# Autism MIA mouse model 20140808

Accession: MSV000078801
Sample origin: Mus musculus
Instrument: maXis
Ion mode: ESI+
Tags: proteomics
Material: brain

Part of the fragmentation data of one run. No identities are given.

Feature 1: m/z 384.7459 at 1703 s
212.0715|510; 240.2572|540; 243.8613|510; 250.9430|640; 257.1667|490;
283.2527|460; 294.8273|550; 299.8883|530; 309.1711|660; 311.1792|550;
313.2055|780; 317.8879|550; 327.8634|660; 331.2030|1000; 334.3982|680;
337.8907|560; 350.2575|570; 383.2449|590

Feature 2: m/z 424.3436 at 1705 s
144.1047|145; 185.0671|123; 248.9646|104; 253.1487|116; 259.0675|114;
311.1909|199; 330.8911|123; 336.1858|118; 339.8929|147; 346.2276|121;
378.1517|116; 380.7430|109; 390.9096|116; 399.0186|116; 399.7896|107;
400.2589|116; 422.2500|109; 424.3405|1000

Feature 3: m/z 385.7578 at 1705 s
100.0269|436; 152.0787|485; 174.9805|544; 254.8727|555; 263.1771|485;
289.1732|604; 290.1004|535; 311.1819|1000; 315.0544|505; 326.3026|456;
326.8596|634; 331.2156|743; 342.2763|505; 356.8754|544; 357.1421|614;
365.1646|544; 381.0923|446; 385.7569|584

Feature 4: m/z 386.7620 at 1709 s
105.1073|552; 114.8922|529; 131.0897|517; 148.1296|655; 163.0270|1000;
188.1064|575; 260.9237|701; 303.7086|575; 311.1946|839; 320.0290|621;
328.1801|609; 328.3818|609; 331.2227|965; 350.8827|621; 359.2720|517;
360.1545|655; 369.3790|839; 386.7610|747

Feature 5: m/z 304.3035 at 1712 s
152.0101|285; 178.0291|253; 185.1294|339; 187.0879|215; 192.9509|280;
212.2453|237; 261.9174|204; 263.9035|247; 265.9068|237; 271.1201|231;
271.9327|237; 279.1048|204; 279.8993|242; 281.9123|269; 283.2861|242;
290.9004|215; 302.3036|231; 304.3000|1000

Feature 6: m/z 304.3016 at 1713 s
94.9678|442; 141.0058|380; 158.0387|451; 172.9483|460; 173.1105|442;
212.2435|1000; 224.8852|389; 230.2545|602; 237.9178|442; 254.9209|425;
257.9412|451; 260.9148|478; 264.0106|460; 275.1397|531; 284.1307|478;
285.0095|495; 293.1947|389; 297.0616|389

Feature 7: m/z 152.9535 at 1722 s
46.0077|239; 89.9773|43; 110.9767|1000; 112.0034|225; 113.9691|297;
123.0416|355; 128.0454|384; 128.9855|268; 132.0065|304; 134.0246|333;
134.9424|203; 148.0789|145

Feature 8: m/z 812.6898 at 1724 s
133.1030|326; 146.9870|348; 184.0696|1000; 184.1078|326; 292.0983|230;
299.1032|180; 390.8737|275; 476.3220|236; 477.2382|191; 533.3804|281;
534.3177|185; 552.5154|219; 671.5236|281; 709.6715|185; 724.6722|253;
727.7695|264; 746.7200|185; 784.6888|236

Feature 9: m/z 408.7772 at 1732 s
137.0154|420; 163.0198|445; 184.0763|849; 211.0592|714; 284.0631|538;
295.1887|471; 305.8438|420; 309.2192|445; 311.2030|412; 312.2066|487;
313.2058|580; 315.2274|454; 331.2137|1000; 337.2076|723; 352.8487|479;
386.7735|445; 387.7502|471; 404.7590|454

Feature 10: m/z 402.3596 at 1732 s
131.0807|261; 162.9505|277; 283.2589|549; 296.9000|277; 313.2035|728;
321.2111|379; 327.8742|287; 329.1861|297; 331.2203|441; 332.2189|318;
339.2214|1000; 340.2229|502; 341.2508|272; 345.0780|267; 357.2274|374;
368.8597|267; 385.7491|282; 388.6759|272

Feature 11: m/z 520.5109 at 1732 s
184.0701|380; 255.1967|426; 290.0463|491; 306.2821|435; 310.9139|426;
331.1299|565; 389.8607|463; 400.7683|407; 414.8260|426; 434.8376|556;
461.1436|389; 474.7141|407; 481.1390|417; 499.0059|481; 502.8287|407;
507.5046|1000; 508.5164|602; 516.4887|491

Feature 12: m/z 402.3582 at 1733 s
135.1181|205; 163.0138|191; 181.0264|313; 216.9261|245; 238.2303|245;
283.2639|651; 295.1998|489; 313.1965|259; 321.2131|288; 329.1969|245;
331.2222|482; 339.2189|1000; 340.2321|410; 358.8616|198; 378.3839|237;
393.7592|205; 399.2650|216; 402.3580|338
